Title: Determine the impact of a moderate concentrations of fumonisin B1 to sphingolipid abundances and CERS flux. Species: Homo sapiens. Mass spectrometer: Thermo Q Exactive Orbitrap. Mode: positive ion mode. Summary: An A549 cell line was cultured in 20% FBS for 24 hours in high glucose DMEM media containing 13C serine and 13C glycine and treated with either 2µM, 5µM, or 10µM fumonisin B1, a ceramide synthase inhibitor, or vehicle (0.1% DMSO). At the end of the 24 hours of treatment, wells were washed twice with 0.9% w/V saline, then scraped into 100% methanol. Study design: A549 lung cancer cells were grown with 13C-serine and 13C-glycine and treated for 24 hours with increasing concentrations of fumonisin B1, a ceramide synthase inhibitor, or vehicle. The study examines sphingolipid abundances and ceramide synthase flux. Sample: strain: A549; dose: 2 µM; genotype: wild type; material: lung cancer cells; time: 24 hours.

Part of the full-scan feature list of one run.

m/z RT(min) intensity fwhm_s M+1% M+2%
898.273 10.30 2.2e5 6 38 -
886.557 10.31 9.0e5 26 - -
582.546 10.31 3.5e5 6 36 -
645.369 10.31 3.3e5 5 35 -
565.520 10.31 2.6e5 8 43 -
587.502 10.31 2.4e5 8 39 -
519.514 10.31 1.6e5 6 - -
640.413 10.32 4.8e5 4 39 -
719.570 10.32 3.6e5 6 42 22
567.324 10.32 2.4e5 4 37 -
661.528 10.33 4.3e5 5 39 -
774.565 10.33 2.2e5 7 44 -
853.482 10.34 1.8e5 6 45 -
809.518 10.34 3.0e5 7 - -
756.310 10.34 2.0e5 7 33 -
831.500 10.35 5.9e5 6 53 -
826.545 10.35 4.6e5 7 51 12
442.331 10.35 1.9e5 5 37 -
795.517 10.35 1.8e5 7 53 -
549.488 10.36 1.9e6 10 34 -
817.500 10.36 3.5e5 5 40 -
883.534 10.36 2.0e5 6 - -
573.488 10.36 1.5e5 17 - -
862.561 10.37 2.6e5 10 52 -
691.539 10.37 2.5e5 5 33 -
777.507 10.37 2.1e5 5 62 -
798.279 10.38 1.9e5 5 - -
810.521 10.38 1.6e5 8 - -
758.287 10.39 1.3e6 5 34 -
797.438 10.39 8.2e5 5 88 -
551.559 10.39 4.6e5 5 33 -
878.577 10.39 3.5e5 7 48 33
793.324 10.39 2.8e5 5 39 -
713.612 10.39 2.7e5 5 47 -
611.504 10.39 2.1e5 5 - -
694.429 10.39 1.9e5 5 79 -
875.665 10.39 1.7e5 5 47 -
838.560 10.40 1.5e6 10 56 16
1571.887 10.40 1.0e6 5 82 38
786.447 10.40 8.1e5 5 74 -
1184.773 10.40 6.6e5 5 67 30
777.442 10.40 5.9e5 5 84 -
339.289 10.40 5.7e5 9 26 -
1566.932 10.40 5.1e5 5 86 45
1549.905 10.40 4.2e5 5 87 45
366.140 10.40 3.8e5 5 - -
783.969 10.40 3.1e5 4 71 -
852.527 10.40 2.5e5 4 - -
760.558 10.40 1.8e5 5 50 -
354.373 10.40 1.8e5 7 - -
1258.809 10.40 1.7e5 5 64 -
776.298 10.40 1.6e5 5 - -
808.428 10.41 3.7e5 5 68 -
1166.762 10.41 3.4e5 4 57 23
766.450 10.41 2.3e5 4 87 -
833.508 10.41 2.1e5 5 - -
794.430 10.41 1.6e5 5 77 -
884.566 10.41 5.1e5 5 59 -
735.501 10.41 2.8e5 9 - -
684.497 10.42 1.6e5 5 - -
906.548 10.42 1.5e5 4 48 -
750.565 10.43 7.4e5 5 42 -
463.378 10.43 1.8e5 7 - -
530.377 10.43 1.6e5 4 36 -
819.516 10.43 1.5e5 12 - -
791.308 10.45 6.8e5 5 42 -
902.577 10.45 6.2e5 5 55 51
734.498 10.45 4.9e5 10 - -
492.327 10.45 3.4e5 5 - -
736.504 10.45 2.6e5 8 - -
759.489 10.46 5.8e5 9 42 -
879.498 10.46 4.6e5 6 49 -
680.523 10.46 2.1e5 5 48 -
781.471 10.46 2.1e5 8 51 -
889.580 10.46 2.0e5 10 - -
924.558 10.46 1.9e5 4 - -
857.516 10.47 1.6e6 7 52 12
874.275 10.47 1.1e6 23 36 -
852.561 10.48 1.9e6 8 52 16
843.516 10.48 1.3e6 10 49 -
1415.872 10.48 6.9e5 4 61 28
1393.890 10.48 5.9e5 4 72 25
1410.916 10.48 5.6e5 4 75 44
865.498 10.48 3.4e5 10 - -
719.430 10.48 2.2e5 4 64 -
803.523 10.48 1.0e6 5 55 16
835.534 10.48 9.6e5 8 - -
821.534 10.48 7.5e5 10 56 15
636.497 10.48 3.1e5 6 40 -
445.368 10.48 2.5e5 6 - -
710.512 10.48 2.3e5 6 57 -
850.252 10.49 8.6e5 5 85 57
883.534 10.49 3.3e5 3 65 -
488.395 10.49 2.8e5 5 - -
1384.834 10.49 2.6e5 5 73 -
786.510 10.49 2.6e5 9 - -
342.337 10.49 2.1e5 6 - -
927.498 10.49 1.8e5 4 - -
623.504 10.50 1.2e6 5 44 8
900.560 10.50 9.2e5 5 56 -
905.517 10.50 5.6e5 4 49 21
433.331 10.50 2.9e5 14 - -
1406.815 10.50 2.2e5 5 90 92
866.501 10.50 1.9e5 10 - -
814.560 10.50 1.6e5 10 - -
687.544 10.51 3.8e5 6 45 -
326.342 10.51 1.9e5 5 - -
952.593 10.51 1.5e5 4 - -
836.537 10.52 4.5e5 7 - -
369.352 10.52 3.6e5 41 - -
756.311 10.52 3.3e5 6 34 -
879.569 10.52 2.4e5 4 - -
1401.861 10.52 2.3e5 4 78 59
772.302 10.52 1.7e5 5 - -
773.338 10.52 1.5e5 5 - -
785.506 10.53 5.5e5 9 - -
340.357 10.53 4.3e5 5 31 -
897.490 10.53 3.9e5 5 52 -
1740.043 10.53 3.7e5 3 64 43
893.532 10.53 1.7e5 11 - -
808.514 10.53 1.6e5 5 - -
682.460 10.54 7.9e5 5 41 14
811.523 10.54 6.8e5 5 43 -
698.512 10.54 3.2e5 6 42 -
793.324 10.54 3.0e5 4 - -
1735.088 10.54 2.1e5 2 92 -
871.607 10.54 1.9e5 4 - -
758.287 10.55 1.8e6 5 29 6
717.555 10.55 1.2e6 5 54 12
903.498 10.55 1.0e6 5 58 -
888.577 10.55 3.2e5 10 - -
687.415 10.55 2.6e5 5 46 -
722.534 10.55 2.1e5 5 - -
894.535 10.55 1.7e5 5 - -
739.536 10.55 1.6e5 4 - -
798.279 10.55 1.5e5 4 - -
532.466 10.55 1.5e5 17 - -
853.539 10.55 1.5e5 4 - -
542.324 10.55 5.4e5 5 - -
1181.753 10.55 2.3e5 5 - -
714.280 10.55 1.6e5 4 - -
609.371 10.55 1.5e5 3 - -
928.593 10.56 9.7e5 5 58 53
760.513 10.56 6.2e5 10 61 42
950.574 10.56 2.7e5 4 63 -
787.523 10.57 1.9e6 5 38 -
750.565 10.57 4.7e5 6 - -
809.504 10.57 3.8e5 4 49 -
864.576 10.57 2.5e5 8 - -
798.564 10.57 1.9e5 7 - -
782.495 10.57 1.9e5 7 60 -
807.486 10.57 1.7e5 8 - -
608.465 10.58 4.9e5 6 44 -
804.612 10.58 3.1e5 6 - -
774.281 10.60 1.7e6 5 30 -
650.523 10.60 4.6e5 6 32 -
776.580 10.60 4.4e5 6 58 -
931.532 10.60 4.0e5 5 69 -
872.529 10.60 3.6e5 4 45 -
796.263 10.60 2.1e5 6 - -
1295.216 10.60 2.1e5 4 - -
791.308 10.61 1.0e6 5 34 -
872.658 10.61 6.2e5 8 45 17
686.182 10.61 3.8e5 7 49 -
826.596 10.61 1.7e5 3 - -
926.576 10.62 1.0e6 5 55 -
744.235 10.62 3.0e5 5 - -
698.454 10.62 2.9e5 4 60 -
760.265 10.62 2.0e5 5 - -
840.559 10.62 1.7e5 2 - -
1713.105 10.62 1.5e5 2 - -
828.565 10.62 1.6e6 5 47 16
649.519 10.62 1.0e6 6 - -
681.428 10.62 7.4e5 5 42 -
564.507 10.62 3.5e5 10 - -
1735.089 10.62 3.4e5 3 85 54
554.514 10.62 2.1e5 5 - -
691.511 10.62 2.0e5 8 - -
1815.059 10.62 1.8e5 4 - -
788.544 10.62 1.8e5 4 - -
592.321 10.63 7.3e5 4 23 -
1792.074 10.63 5.8e5 4 89 45
923.506 10.63 5.6e5 6 54 -
661.438 10.63 3.6e5 7 37 -
746.250 10.63 3.6e5 5 - -
1730.136 10.63 2.6e5 4 91 -
1660.067 10.63 2.2e5 4 111 -
822.579 10.63 2.0e5 5 - -
1227.759 10.63 1.8e5 5 - -
1249.739 10.63 1.5e5 3 80 -
929.513 10.64 8.7e5 7 59 -
1787.118 10.64 5.4e5 4 108 55
776.529 10.64 5.1e5 5 - -
1770.092 10.64 3.2e5 3 69 46
1768.070 10.64 2.0e5 3 - -
559.494 10.64 1.5e5 25 - -
751.523 10.65 9.1e5 9 - -
634.481 10.65 8.0e5 6 45 -
910.581 10.65 6.6e5 4 49 -
662.512 10.65 5.8e5 10 - -
1638.087 10.65 4.7e5 5 98 59
690.507 10.65 4.3e5 14 - -
749.516 10.65 1.6e5 8 - -
1795.081 10.65 1.5e5 4 - -
340.357 10.66 1.4e6 5 23 -
837.539 10.66 5.7e5 6 - -
840.576 10.66 2.4e5 15 - -
997.806 10.66 2.3e5 25 - -
752.539 10.66 1.7e5 4 - -
609.347 10.66 1.7e5 4 - -
1636.070 10.66 1.5e5 4 - -
775.526 10.67 1.2e6 6 - -
1560.085 10.67 2.1e5 4 123 -
730.219 10.67 2.0e5 6 - -
772.302 10.67 1.9e5 5 - -
563.504 10.68 7.1e5 12 - -
798.279 10.68 4.3e5 5 39 -
1226.809 10.68 3.6e5 5 85 -
732.234 10.68 3.6e5 5 - -
477.467 10.68 3.1e5 5 - -
797.508 10.68 2.7e5 5 - -
748.513 10.68 2.6e5 8 - -
748.229 10.68 1.6e5 4 - -
756.311 10.68 1.5e5 8 - -
706.538 10.69 2.5e5 10 64 -
868.570 10.69 2.5e5 4 72 -
838.542 10.69 2.5e5 7 - -
859.284 10.69 1.7e5 9 - -
780.538 10.69 1.7e5 4 - -
908.563 10.69 6.5e5 4 43 -
724.528 10.69 2.0e5 7 - -
702.507 10.70 1.9e6 6 49 15
716.202 10.70 2.5e5 4 - -
734.214 10.70 2.2e5 4 - -
824.581 10.70 2.2e5 8 - -
724.489 10.70 1.7e5 7 - -
479.482 10.71 1.8e6 5 35 8
663.516 10.71 2.6e5 9 - -
716.463 10.71 2.1e5 6 - -
607.567 10.71 2.1e5 6 - -
612.556 10.71 1.9e5 4 - -
1648.067 10.71 1.8e5 10 - -
740.549 10.72 1.1e6 5 41 11
496.509 10.72 8.4e5 5 38 -
567.529 10.72 4.6e5 5 - -
784.513 10.72 4.2e5 4 - -
718.219 10.72 3.6e5 4 - -
774.505 10.72 3.0e5 7 - -
849.549 10.72 3.0e5 5 - -
704.203 10.72 2.3e5 4 - -
1618.179 10.72 2.3e5 4 90 -
501.465 10.72 2.1e5 4 - -
1762.177 10.72 2.0e5 4 - -
603.525 10.72 2.0e5 10 - -
1418.046 10.72 1.9e5 3 - -
773.504 10.72 1.9e5 9 - -
675.591 10.72 1.8e5 8 - -
958.274 10.72 1.7e5 5 - -
854.648 10.73 1.1e6 4 - -
589.519 10.73 9.3e5 8 43 -
866.575 10.73 5.3e5 6 43 -
876.629 10.73 4.7e5 5 - -
462.147 10.73 4.4e5 5 - -
893.610 10.73 3.7e5 5 72 -
429.089 10.73 3.6e5 7 30 -
884.535 10.73 3.5e5 10 - -
836.637 10.73 2.4e5 4 - -
531.548 10.73 2.1e5 4 - -
1503.075 10.73 1.6e5 2 - -
774.573 10.73 1.6e5 4 - -
366.373 10.74 9.6e5 5 23 -
1732.280 10.74 3.9e5 2 69 -
445.120 10.74 3.2e5 5 - -
495.526 10.74 3.2e5 4 - -
547.509 10.74 3.2e5 5 50 -
720.198 10.74 2.4e5 4 - -
871.531 10.74 2.4e5 7 - -
800.583 10.74 1.9e5 8 - -
512.531 10.74 1.7e5 4 - -
823.298 10.75 7.9e5 18 - -
796.263 10.75 6.6e5 5 40 -
929.595 10.75 6.0e5 6 - -
531.514 10.75 3.0e5 12 - -
1617.177 10.75 2.6e5 3 - -
787.532 10.75 2.6e5 8 - -
523.472 10.75 2.3e5 8 - -
828.253 10.75 2.2e5 8 - -
912.568 10.75 2.1e5 6 - -
734.570 10.75 2.1e5 5 - -
788.297 10.75 2.0e5 4 - -
690.187 10.75 1.9e5 4 - -
691.511 10.75 1.8e5 4 - -
914.576 10.75 1.5e5 6 - -
419.315 10.75 1.5e5 4 - -
706.182 10.75 2.4e5 3 - -
996.802 10.75 2.3e5 32 - -
936.598 10.75 2.2e5 4 - -
792.573 10.75 2.1e5 13 - -
927.821 10.75 2.0e5 15 - -
637.519 10.75 1.6e5 5 - -
533.530 10.75 1.6e5 6 - -
551.504 10.76 9.5e5 8 39 -
568.566 10.76 5.0e5 4 38 -
566.551 10.76 3.9e5 7 - -
933.547 10.76 3.2e5 7 59 -
845.531 10.76 1.6e5 3 - -
573.522 10.77 4.9e5 5 37 -
911.565 10.77 3.4e5 6 - -
642.317 10.77 3.1e5 6 - -
551.540 10.77 2.5e5 6 - -
761.504 10.77 2.4e5 6 - -
739.523 10.78 1.7e6 5 37 -
880.591 10.78 1.3e6 5 51 42
873.549 10.78 8.4e5 5 65 23
714.279 10.78 6.3e5 5 32 -
549.524 10.78 6.1e5 8 49 -
736.527 10.78 2.8e5 5 69 69
824.301 10.78 2.8e5 17 - -
832.510 10.78 1.9e5 4 - -
676.171 10.78 1.8e5 4 - -
737.516 10.78 1.7e5 5 - -
692.167 10.78 1.7e5 3 - -
890.575 10.79 1.8e6 5 50 15
912.596 10.79 1.3e6 5 57 24
895.531 10.79 8.1e5 5 52 -
650.512 10.79 7.5e5 5 43 -
695.444 10.79 4.7e5 6 38 -
731.307 10.79 2.8e5 4 - -
833.515 10.79 1.8e5 7 - -
826.541 10.79 1.7e5 4 - -
584.525 10.79 1.6e5 3 - -
934.578 10.80 2.5e5 5 - -
748.546 10.80 2.2e5 9 - -
629.369 10.80 2.0e5 4 - -
810.528 10.81 1.1e6 5 59 51
835.520 10.81 9.2e5 5 41 -
739.506 10.81 8.7e5 4 41 -
623.386 10.81 5.9e5 5 46 -
771.528 10.81 3.8e5 4 - -
858.280 10.81 3.5e5 5 - -
736.513 10.81 2.8e5 6 - -
862.580 10.81 2.8e5 9 68 -
605.551 10.81 2.7e5 9 - -
757.557 10.81 2.1e5 4 - -
678.151 10.81 1.9e5 4 - -
750.564 10.81 1.6e5 5 - -
709.610 10.82 1.4e6 5 - -
666.428 10.82 1.0e6 4 39 -
762.663 10.82 7.6e5 17 46 -
777.538 10.82 6.3e5 8 - -
790.313 10.82 5.2e5 5 - -
772.302 10.82 4.6e5 5 - -
585.524 10.82 4.3e5 5 46 -
593.339 10.82 4.1e5 5 - -
748.572 10.82 2.6e5 4 - -
778.637 10.82 2.5e5 18 - -
619.566 10.82 2.1e5 9 - -
741.528 10.82 2.0e5 6 - -
709.459 10.82 1.8e5 3 - -
808.548 10.82 1.7e5 4 - -
845.554 10.82 4.2e5 5 51 -
688.529 10.82 3.4e5 6 - -
750.504 10.82 2.6e5 8 - -
734.510 10.82 2.3e5 3 - -
664.469 10.82 1.9e5 2 - -
798.530 10.82 1.6e5 8 - -
1547.158 10.82 1.6e5 3 - -
708.554 10.82 1.5e5 4 - -
806.553 10.82 1.5e5 4 - -
801.539 10.83 8.8e5 5 54 -
883.531 10.83 5.9e5 5 - -
549.488 10.83 4.7e5 19 - -
1548.159 10.83 2.5e5 4 - -
621.582 10.83 1.9e5 6 - -
658.525 10.83 1.7e5 5 - -
878.576 10.84 1.7e6 5 49 -
789.539 10.84 1.6e6 14 47 -
627.362 10.84 1.1e6 6 55 -
861.550 10.84 6.5e5 4 74 -
1024.679 10.84 5.1e5 5 59 -
786.529 10.84 4.4e5 6 - -
881.513 10.84 4.0e5 4 - -
800.520 10.84 3.3e5 8 - -
648.140 10.84 2.3e5 4 - -
1696.069 10.84 2.2e5 5 - -
724.321 10.84 2.1e5 4 - -
668.465 10.85 7.5e5 5 48 -
469.365 10.85 4.6e5 4 48 -
513.476 10.85 3.9e5 20 - -
644.389 10.85 3.0e5 7 64 -
447.347 10.85 2.5e5 13 - -
738.505 10.85 2.3e5 8 - -
729.526 10.86 1.4e6 18 25 -
921.547 10.86 2.6e5 6 - -
774.528 10.86 2.1e5 7 - -
789.471 10.87 1.7e6 4 54 -
907.610 10.87 1.0e6 5 66 22
639.535 10.87 9.6e5 4 43 -
728.296 10.87 4.4e5 3 - -
961.034 10.87 4.3e5 5 83 -
